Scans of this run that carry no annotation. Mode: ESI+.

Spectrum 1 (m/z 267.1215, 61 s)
picco 76.018 int. 267; picco 84.960 int. 514; picco 88.081 int. 303; picco 93.070 int. 296; picco 95.087 int. 525; picco 109.066 int. 280; picco 109.102 int. 365; picco 118.912 int. 271; picco 136.063 int. 496; picco 162.026 int. 328; picco 163.077 int. 294; picco 220.910 int. 504; picco 244.889 int. 627; picco 267.120 int. 9999.

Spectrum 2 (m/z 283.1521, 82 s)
picco 81.071 int. 377; picco 85.102 int. 322; picco 89.060 int. 489; picco 109.102 int. 362; picco 121.029 int. 411; picco 174.906 int. 356; picco 177.093 int. 382; picco 193.087 int. 424; picco 207.067 int. 363; picco 232.929 int. 509; picco 239.152 int. 447; picco 265.109 int. 350; picco 267.127 int. 347; picco 283.156 int. 9999.

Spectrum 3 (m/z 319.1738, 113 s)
picco 86.097 int. 179; picco 95.050 int. 170; picco 99.045 int. 193; picco 105.071 int. 119; picco 121.029 int. 142; picco 123.081 int. 158; picco 125.061 int. 92; picco 201.093 int. 131; picco 256.912 int. 114; picco 265.146 int. 158; picco 267.885 int. 119; picco 303.053 int. 154; picco 319.173 int. 9999.

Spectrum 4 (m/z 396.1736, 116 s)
picco 140.070 int. 1921; picco 167.071 int. 430; picco 379.179 int. 582; picco 396.174 int. 9999.

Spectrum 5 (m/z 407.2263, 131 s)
picco 95.050 int. 133; picco 120.082 int. 123; picco 121.029 int. 190; picco 140.069 int. 253; picco 169.940 int. 142; picco 407.227 int. 9999.

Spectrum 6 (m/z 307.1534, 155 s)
picco 81.071 int. 799; picco 84.961 int. 1005; picco 95.086 int. 374; picco 99.045 int. 406; picco 107.087 int. 343; picco 109.065 int. 630; picco 109.102 int. 355; picco 116.072 int. 1181; picco 119.087 int. 347; picco 123.081 int. 337; picco 133.102 int. 359; picco 135.082 int. 333; picco 149.098 int. 422; picco 161.098 int. 403; picco 173.097 int. 425; picco 175.114 int. 957; picco 177.056 int. 391; picco 185.099 int. 406; picco 187.113 int. 669; picco 189.093 int. 377; picco 199.114 int. 363; picco 203.109 int. 374; picco 215.110 int. 410; picco 217.125 int. 721; picco 220.038 int. 835; picco 227.146 int. 334; picco 231.103 int. 615; picco 245.121 int. 820; picco 245.157 int. 430; picco 249.115 int. 355; picco 263.131 int. 708; picco 268.017 int. 1060; picco 289.147 int. 1128; picco 291.127 int. 756; picco 291.162 int. 894; picco 307.156 int. 9999.

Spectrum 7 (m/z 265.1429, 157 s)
picco 81.071 int. 861; picco 95.087 int. 823; picco 99.045 int. 1260; picco 107.087 int. 887; picco 109.066 int. 1206; picco 119.051 int. 1278; picco 119.087 int. 1072; picco 133.103 int. 1269; picco 135.082 int. 892; picco 145.102 int. 1330; picco 151.041 int. 976; picco 159.119 int. 1219; picco 161.099 int. 1752; picco 173.099 int. 1276; picco 173.135 int. 939; picco 175.115 int. 1401; picco 187.115 int. 846; picco 189.094 int. 1207; picco 189.130 int. 892; picco 191.073 int. 1037; picco 191.110 int. 1175; picco 201.130 int. 1302; picco 203.107 int. 1621; picco 203.147 int. 910; picco 205.123 int. 1734; picco 207.104 int. 1556; picco 219.138 int. 1383; picco 220.910 int. 1006; picco 221.121 int. 923; picco 229.127 int. 962; picco 231.106 int. 864; picco 247.100 int. 864; picco 247.133 int. 1526; picco 249.111 int. 1798; picco 249.149 int. 1570; picco 265.146 int. 9999.

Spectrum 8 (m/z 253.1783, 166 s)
picco 81.070 int. 761; picco 85.066 int. 703; picco 93.071 int. 617; picco 95.086 int. 1102; picco 97.066 int. 571; picco 99.044 int. 1028; picco 105.070 int. 659; picco 107.086 int. 997; picco 109.102 int. 562; picco 119.086 int. 798; picco 121.065 int. 868; picco 121.101 int. 859; picco 123.081 int. 814; picco 125.061 int. 592; picco 133.103 int. 547; picco 135.081 int. 883; picco 147.117 int. 666; picco 156.102 int. 707; picco 167.143 int. 920; picco 173.135 int. 1043; picco 175.112 int. 723; picco 177.094 int. 622; picco 189.130 int. 604; picco 191.110 int. 609; picco 191.143 int. 703; picco 193.125 int. 536; picco 195.104 int. 546; picco 201.128 int. 648; picco 207.138 int. 637; picco 209.154 int. 937; picco 219.105 int. 518; picco 219.139 int. 1134; picco 235.134 int. 761; picco 237.112 int. 745; picco 237.148 int. 1232; picco 253.177 int. 9999.

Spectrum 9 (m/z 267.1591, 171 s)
picco 81.071 int. 2326; picco 93.071 int. 2252; picco 95.086 int. 2189; picco 105.035 int. 2130; picco 105.071 int. 2401; picco 107.087 int. 2322; picco 109.066 int. 2006; picco 119.087 int. 2458; picco 121.065 int. 2947; picco 121.103 int. 2611; picco 123.082 int. 2453; picco 133.103 int. 2082; picco 135.118 int. 1990; picco 145.103 int. 2148; picco 147.119 int. 2004; picco 149.097 int. 3124; picco 159.119 int. 2428; picco 161.098 int. 5495; picco 163.114 int. 2753; picco 173.098 int. 2241; picco 175.114 int. 2625; picco 189.130 int. 2604; picco 191.110 int. 2607; picco 203.146 int. 2412; picco 205.126 int. 4156; picco 209.120 int. 3316; picco 223.136 int. 1995; picco 227.060 int. 3837; picco 231.138 int. 4020; picco 233.121 int. 2439; picco 245.070 int. 6640; picco 249.116 int. 1952; picco 249.148 int. 5649; picco 251.128 int. 4885; picco 263.080 int. 3844; picco 267.161 int. 9999.

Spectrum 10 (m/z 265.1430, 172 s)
picco 81.071 int. 1805; picco 93.071 int. 2187; picco 95.087 int. 1999; picco 99.044 int. 3091; picco 107.087 int. 2081; picco 115.077 int. 1709; picco 119.086 int. 2795; picco 121.066 int. 1860; picco 121.103 int. 2372; picco 123.082 int. 1793; picco 131.087 int. 1725; picco 133.101 int. 2558; picco 145.103 int. 1828; picco 159.117 int. 2907; picco 161.096 int. 5419; picco 173.135 int. 1863; picco 174.093 int. 2485; picco 187.114 int. 2035; picco 189.094 int. 1837; picco 189.130 int. 2132; picco 191.110 int. 2082; picco 201.128 int. 3198; picco 203.143 int. 2907; picco 205.126 int. 2270; picco 207.104 int. 2140; picco 219.106 int. 1900; picco 219.138 int. 2951; picco 221.121 int. 2385; picco 223.074 int. 2104; picco 231.141 int. 2156; picco 241.085 int. 2512; picco 247.098 int. 1764; picco 247.133 int. 4946; picco 249.113 int. 2888; picco 249.149 int. 4152; picco 265.142 int. 9999.

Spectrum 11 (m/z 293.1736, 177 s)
picco 81.070 int. 2145; picco 93.071 int. 1318; picco 95.087 int. 2052; picco 97.066 int. 947; picco 99.045 int. 1188; picco 102.093 int. 1492; picco 107.086 int. 1631; picco 109.103 int. 1042; picco 119.086 int. 1815; picco 121.103 int. 1427; picco 123.082 int. 1125; picco 123.117 int. 2154; picco 125.098 int. 999; picco 131.087 int. 1025; picco 133.103 int. 1141; picco 135.082 int. 1333; picco 140.107 int. 2357; picco 143.096 int. 1061; picco 145.051 int. 975; picco 145.103 int. 1069; picco 147.082 int. 949; picco 153.093 int. 1172; picco 159.119 int. 1313; picco 187.114 int. 1072; picco 193.141 int. 1090; picco 202.109 int. 1651; picco 203.110 int. 1251; picco 217.126 int. 939; picco 231.142 int. 1093; picco 247.137 int. 1016; picco 259.137 int. 1044; picco 275.132 int. 1299; picco 275.168 int. 1132; picco 277.112 int. 1147; picco 277.147 int. 1775; picco 293.177 int. 9999.

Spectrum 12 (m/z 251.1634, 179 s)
picco 81.071 int. 1784; picco 93.071 int. 1662; picco 95.050 int. 1301; picco 95.086 int. 1964; picco 97.066 int. 1411; picco 104.107 int. 3061; picco 105.070 int. 1938; picco 107.086 int. 2132; picco 109.103 int. 1758; picco 119.086 int. 2115; picco 121.103 int. 1484; picco 131.087 int. 1586; picco 133.101 int. 2313; picco 137.098 int. 1431; picco 145.103 int. 1748; picco 147.117 int. 2595; picco 149.098 int. 1592; picco 149.135 int. 1410; picco 159.119 int. 1576; picco 163.114 int. 1632; picco 165.093 int. 1503; picco 173.135 int. 1434; picco 175.112 int. 2602; picco 189.128 int. 2269; picco 191.107 int. 2003; picco 191.146 int. 1855; picco 193.123 int. 1944; picco 205.126 int. 2074; picco 207.141 int. 1571; picco 215.147 int. 1339; picco 217.126 int. 1526; picco 229.079 int. 1359; picco 233.118 int. 2673; picco 233.157 int. 2588; picco 235.134 int. 3591; picco 251.166 int. 9999.

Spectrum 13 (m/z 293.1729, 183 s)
picco 81.071 int. 1299; picco 93.071 int. 816; picco 95.086 int. 1203; picco 99.044 int. 1059; picco 102.093 int. 674; picco 105.071 int. 712; picco 107.086 int. 1271; picco 109.066 int. 864; picco 111.081 int. 586; picco 119.087 int. 612; picco 121.103 int. 709; picco 123.082 int. 802; picco 123.117 int. 1130; picco 125.097 int. 705; picco 133.103 int. 830; picco 135.082 int. 964; picco 145.103 int. 717; picco 147.119 int. 788; picco 159.118 int. 1044; picco 161.098 int. 739; picco 163.114 int. 625; picco 175.114 int. 646; picco 189.093 int. 637; picco 189.130 int. 853; picco 193.142 int. 603; picco 202.110 int. 732; picco 203.110 int. 1411; picco 229.125 int. 656; picco 231.142 int. 996; picco 247.137 int. 614; picco 249.116 int. 734; picco 249.152 int. 638; picco 275.132 int. 879; picco 275.168 int. 1205; picco 277.148 int. 990; picco 293.177 int. 9999.

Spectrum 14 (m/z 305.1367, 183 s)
picco 81.071 int. 1462; picco 85.066 int. 542; picco 93.071 int. 561; picco 95.050 int. 549; picco 95.086 int. 1340; picco 97.066 int. 511; picco 105.071 int. 514; picco 107.087 int. 1216; picco 109.066 int. 493; picco 109.102 int. 1016; picco 119.087 int. 1382; picco 121.066 int. 635; picco 121.102 int. 522; picco 123.081 int. 854; picco 133.102 int. 914; picco 135.082 int. 492; picco 137.097 int. 511; picco 145.103 int. 636; picco 149.098 int. 986; picco 159.083 int. 492; picco 159.119 int. 622; picco 161.098 int. 1087; picco 171.119 int. 1020; picco 175.078 int. 1014; picco 177.093 int. 564; picco 187.114 int. 503; picco 201.129 int. 635; picco 243.140 int. 510; picco 245.120 int. 504; picco 259.137 int. 1024; picco 261.152 int. 1247; picco 287.096 int. 1315; picco 287.134 int. 535; picco 287.169 int. 1059; picco 289.147 int. 1427; picco 305.141 int. 9999.

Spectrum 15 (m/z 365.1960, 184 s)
picco 81.071 int. 87; picco 83.050 int. 63; picco 90.977 int. 65; picco 93.071 int. 81; picco 95.086 int. 75; picco 97.066 int. 74; picco 107.086 int. 70; picco 109.065 int. 107; picco 117.056 int. 200; picco 119.087 int. 162; picco 121.066 int. 65; picco 123.081 int. 70; picco 135.082 int. 149; picco 139.076 int. 64; picco 147.081 int. 66; picco 147.119 int. 75; picco 149.098 int. 64; picco 153.093 int. 74; picco 161.098 int. 79; picco 167.072 int. 69; picco 173.099 int. 64; picco 173.135 int. 68; picco 177.093 int. 73; picco 213.130 int. 75; picco 301.100 int. 71; picco 301.182 int. 66; picco 303.165 int. 150; picco 329.144 int. 73; picco 329.180 int. 204; picco 331.158 int. 70; picco 331.194 int. 88; picco 347.152 int. 76; picco 347.191 int. 173; picco 349.168 int. 88; picco 349.204 int. 137; picco 365.194 int. 9999.

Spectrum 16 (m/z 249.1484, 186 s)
picco 81.071 int. 1653; picco 93.071 int. 1710; picco 99.045 int. 1089; picco 105.071 int. 1669; picco 107.087 int. 1691; picco 109.066 int. 1182; picco 109.103 int. 1377; picco 119.087 int. 1600; picco 121.066 int. 1124; picco 121.102 int. 1366; picco 131.087 int. 1470; picco 133.101 int. 1813; picco 143.087 int. 1120; picco 145.103 int. 1689; picco 147.119 int. 1501; picco 157.103 int. 1144; picco 159.117 int. 1847; picco 161.098 int. 1221; picco 161.134 int. 1105; picco 163.114 int. 1224; picco 173.099 int. 1305; picco 175.041 int. 1597; picco 175.078 int. 1157; picco 175.114 int. 1629; picco 177.130 int. 1092; picco 189.094 int. 1236; picco 189.130 int. 1842; picco 191.109 int. 1821; picco 203.146 int. 1282; picco 205.123 int. 2258; picco 231.105 int. 1423; picco 231.142 int. 1472; picco 233.084 int. 1113; picco 233.121 int. 1944; picco 233.157 int. 1168; picco 249.147 int. 9999.

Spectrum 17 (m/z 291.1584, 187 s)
picco 81.071 int. 2127; picco 93.071 int. 1405; picco 95.086 int. 1429; picco 99.045 int. 1357; picco 101.061 int. 2042; picco 105.071 int. 1369; picco 107.087 int. 1371; picco 109.066 int. 1849; picco 109.102 int. 835; picco 111.082 int. 804; picco 119.087 int. 1357; picco 121.103 int. 1394; picco 123.118 int. 741; picco 131.087 int. 1296; picco 133.102 int. 1017; picco 135.082 int. 1573; picco 145.103 int. 1337; picco 149.098 int. 1262; picco 151.113 int. 1134; picco 157.103 int. 801; picco 159.068 int. 1350; picco 159.082 int. 760; picco 159.120 int. 1664; picco 161.099 int. 1615; picco 173.098 int. 726; picco 187.115 int. 1393; picco 205.125 int. 1400; picco 213.130 int. 765; picco 229.124 int. 1041; picco 231.142 int. 1356; picco 245.156 int. 1174; picco 273.116 int. 1521; picco 273.153 int. 1847; picco 275.131 int. 2097; picco 275.167 int. 1597; picco 291.161 int. 9999.

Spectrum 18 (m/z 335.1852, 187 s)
picco 81.071 int. 1170; picco 83.050 int. 505; picco 95.087 int. 893; picco 99.045 int. 911; picco 105.071 int. 801; picco 107.087 int. 987; picco 109.066 int. 502; picco 109.102 int. 896; picco 111.082 int. 531; picco 113.060 int. 748; picco 119.087 int. 901; picco 120.082 int. 525; picco 121.102 int. 730; picco 123.082 int. 872; picco 131.087 int. 522; picco 133.103 int. 838; picco 145.103 int. 911; picco 147.118 int. 511; picco 149.098 int. 1016; picco 159.119 int. 793; picco 161.098 int. 921; picco 175.114 int. 503; picco 181.052 int. 1327; picco 187.076 int. 481; picco 187.115 int. 967; picco 247.136 int. 539; picco 273.152 int. 1175; picco 289.184 int. 847; picco 291.164 int. 961; picco 299.166 int. 534; picco 301.147 int. 1013; picco 317.142 int. 902; picco 317.179 int. 815; picco 319.158 int. 972; picco 319.193 int. 832; picco 335.188 int. 9999.

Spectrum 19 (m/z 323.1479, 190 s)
picco 81.071 int. 605; picco 93.071 int. 659; picco 95.087 int. 557; picco 97.066 int. 727; picco 99.045 int. 532; picco 99.081 int. 363; picco 105.071 int. 547; picco 107.087 int. 689; picco 109.065 int. 476; picco 111.082 int. 919; picco 115.077 int. 892; picco 119.087 int. 702; picco 121.103 int. 731; picco 123.081 int. 519; picco 131.086 int. 407; picco 133.103 int. 875; picco 135.082 int. 776; picco 145.102 int. 398; picco 149.098 int. 628; picco 163.113 int. 364; picco 175.113 int. 342; picco 177.093 int. 358; picco 187.114 int. 620; picco 201.130 int. 630; picco 231.142 int. 600; picco 247.136 int. 346; picco 259.137 int. 341; picco 261.153 int. 619; picco 271.137 int. 332; picco 287.169 int. 737; picco 289.148 int. 754; picco 289.184 int. 1047; picco 305.143 int. 479; picco 305.178 int. 854; picco 307.155 int. 1048; picco 323.152 int. 9999.

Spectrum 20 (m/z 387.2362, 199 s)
picco 86.097 int. 55; picco 89.061 int. 75; picco 93.071 int. 50; picco 107.087 int. 56; picco 150.079 int. 51; picco 371.191 int. 54; picco 387.236 int. 9999.

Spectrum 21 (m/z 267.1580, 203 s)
picco 81.070 int. 3283; picco 93.071 int. 1921; picco 95.086 int. 3176; picco 105.071 int. 1880; picco 107.086 int. 2739; picco 109.103 int. 1933; picco 111.082 int. 1472; picco 119.087 int. 2379; picco 121.103 int. 1909; picco 123.082 int. 2180; picco 123.118 int. 1499; picco 125.061 int. 1443; picco 131.087 int. 1446; picco 133.103 int. 2240; picco 135.118 int. 1933; picco 145.103 int. 1789; picco 149.134 int. 1446; picco 159.119 int. 1846; picco 161.098 int. 1450; picco 165.094 int. 2210; picco 175.114 int. 1511; picco 183.104 int. 1584; picco 185.135 int. 1452; picco 189.130 int. 2123; picco 191.110 int. 1588; picco 203.146 int. 1627; picco 205.125 int. 1882; picco 207.142 int. 1891; picco 223.136 int. 1603; picco 231.138 int. 2756; picco 233.085 int. 3203; picco 233.158 int. 1546; picco 249.148 int. 3686; picco 251.132 int. 1673; picco 251.169 int. 1442; picco 267.161 int. 9999.

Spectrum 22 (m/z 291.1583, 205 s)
picco 81.071 int. 1511; picco 93.071 int. 1160; picco 95.087 int. 1562; picco 105.071 int. 1003; picco 107.087 int. 1198; picco 109.066 int. 986; picco 109.102 int. 535; picco 119.087 int. 1131; picco 121.102 int. 543; picco 123.082 int. 997; picco 123.118 int. 778; picco 131.087 int. 499; picco 133.101 int. 1608; picco 135.082 int. 1128; picco 145.103 int. 1296; picco 147.082 int. 657; picco 147.117 int. 629; picco 149.098 int. 1023; picco 151.076 int. 478; picco 157.103 int. 930; picco 173.134 int. 475; picco 187.114 int. 1032; picco 187.150 int. 518; picco 202.110 int. 522; picco 215.110 int. 554; picco 227.146 int. 481; picco 229.125 int. 514; picco 231.141 int. 1219; picco 233.118 int. 539; picco 233.157 int. 964; picco 245.158 int. 999; picco 273.117 int. 502; picco 273.152 int. 1277; picco 275.132 int. 1102; picco 275.168 int. 1092; picco 291.161 int. 9999.

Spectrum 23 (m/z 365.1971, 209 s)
picco 81.071 int. 1515; picco 90.977 int. 1262; picco 93.071 int. 593; picco 95.086 int. 1701; picco 105.071 int. 819; picco 107.086 int. 1334; picco 119.087 int. 609; picco 121.102 int. 1716; picco 123.082 int. 685; picco 133.102 int. 773; picco 135.082 int. 789; picco 135.118 int. 613; picco 137.061 int. 613; picco 147.119 int. 1532; picco 149.098 int. 703; picco 151.112 int. 578; picco 161.097 int. 590; picco 171.119 int. 691; picco 175.114 int. 601; picco 179.109 int. 582; picco 187.114 int. 733; picco 283.174 int. 596; picco 285.154 int. 690; picco 285.187 int. 1333; picco 301.150 int. 584; picco 301.184 int. 1544; picco 303.164 int. 696; picco 313.182 int. 824; picco 329.179 int. 1444; picco 331.158 int. 572; picco 331.195 int. 1243; picco 347.098 int. 611; picco 347.190 int. 1697; picco 349.169 int. 713; picco 349.207 int. 1457; picco 365.199 int. 9999.

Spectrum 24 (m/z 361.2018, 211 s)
picco 81.071 int. 2116; picco 93.071 int. 2085; picco 95.050 int. 1153; picco 95.086 int. 2912; picco 97.065 int. 1294; picco 103.076 int. 922; picco 105.071 int. 2220; picco 107.087 int. 2229; picco 109.102 int. 2519; picco 119.087 int. 2021; picco 121.066 int. 1039; picco 121.103 int. 2422; picco 123.082 int. 2998; picco 133.103 int. 1932; picco 135.082 int. 2187; picco 145.103 int. 1089; picco 147.082 int. 959; picco 149.025 int. 1046; picco 149.061 int. 1144; picco 149.098 int. 1054; picco 151.040 int. 1019; picco 153.092 int. 1128; picco 159.118 int. 1495; picco 183.119 int. 1748; picco 197.134 int. 923; picco 299.170 int. 1888; picco 315.199 int. 933; picco 317.178 int. 1075; picco 325.184 int. 1183; picco 327.162 int. 939; picco 343.158 int. 1960; picco 343.196 int. 2593; picco 345.137 int. 924; picco 345.174 int. 2201; picco 345.209 int. 1775; picco 361.205 int. 9999.

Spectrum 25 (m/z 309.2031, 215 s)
picco 81.071 int. 546; picco 85.065 int. 221; picco 93.071 int. 345; picco 95.087 int. 453; picco 99.045 int. 167; picco 105.071 int. 147; picco 107.085 int. 499; picco 109.066 int. 200; picco 109.102 int. 380; picco 119.085 int. 503; picco 121.029 int. 164; picco 121.103 int. 474; picco 123.082 int. 425; picco 125.098 int. 330; picco 133.103 int. 286; picco 135.118 int. 162; picco 137.097 int. 145; picco 145.103 int. 288; picco 147.118 int. 146; picco 149.098 int. 298; picco 159.119 int. 390; picco 163.113 int. 158; picco 165.093 int. 283; picco 175.113 int. 233; picco 231.140 int. 207; picco 245.156 int. 238; picco 247.172 int. 152; picco 263.168 int. 267; picco 273.189 int. 382; picco 275.166 int. 188; picco 275.205 int. 304; picco 291.163 int. 312; picco 291.199 int. 457; picco 293.178 int. 373; picco 293.211 int. 149; picco 309.203 int. 9999.

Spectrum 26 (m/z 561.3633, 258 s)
picco 561.362 int. 9999.

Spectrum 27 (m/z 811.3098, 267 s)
picco 409.162 int. 2066; picco 410.167 int. 427; picco 425.055 int. 256; picco 425.136 int. 9999; picco 426.140 int. 2527; picco 427.135 int. 845.

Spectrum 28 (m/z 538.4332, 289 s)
picco 80.056 int. 409; picco 86.098 int. 3122; picco 87.045 int. 476; picco 89.061 int. 654; picco 95.087 int. 471; picco 101.061 int. 9999; picco 102.069 int. 531; picco 107.087 int. 382; picco 115.077 int. 1010; picco 115.088 int. 1228; picco 119.087 int. 394; picco 124.088 int. 1135; picco 126.079 int. 463; picco 133.088 int. 423; picco 136.064 int. 905; picco 146.096 int. 446; picco 159.104 int. 439; picco 170.193 int. 1284; picco 177.058 int. 728; picco 183.153 int. 1028; picco 199.184 int. 1548; picco 227.180 int. 2335; picco 228.184 int. 419; picco 238.257 int. 451; picco 267.243 int. 918; picco 283.275 int. 1047; picco 284.278 int. 558; picco 294.260 int. 763; picco 311.275 int. 1102; picco 312.275 int. 451; picco 397.363 int. 470; picco 407.347 int. 400; picco 424.364 int. 463; picco 425.360 int. 478; picco 510.448 int. 396; picco 538.433 int. 2429.

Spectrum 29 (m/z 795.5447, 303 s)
picco 795.545 int. 9999.

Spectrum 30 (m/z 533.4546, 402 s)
picco 532.489 int. 56; picco 533.454 int. 9999.

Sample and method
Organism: Zea mays with Bacillus subtilis
Acquired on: Q-Exactive
Preparation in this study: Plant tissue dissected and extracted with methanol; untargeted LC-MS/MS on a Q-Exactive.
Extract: methanol
Treatment: Bacillus subtilis inoculation
Material: corn plant tissue
Study: Corn-Bacillus Interaction V
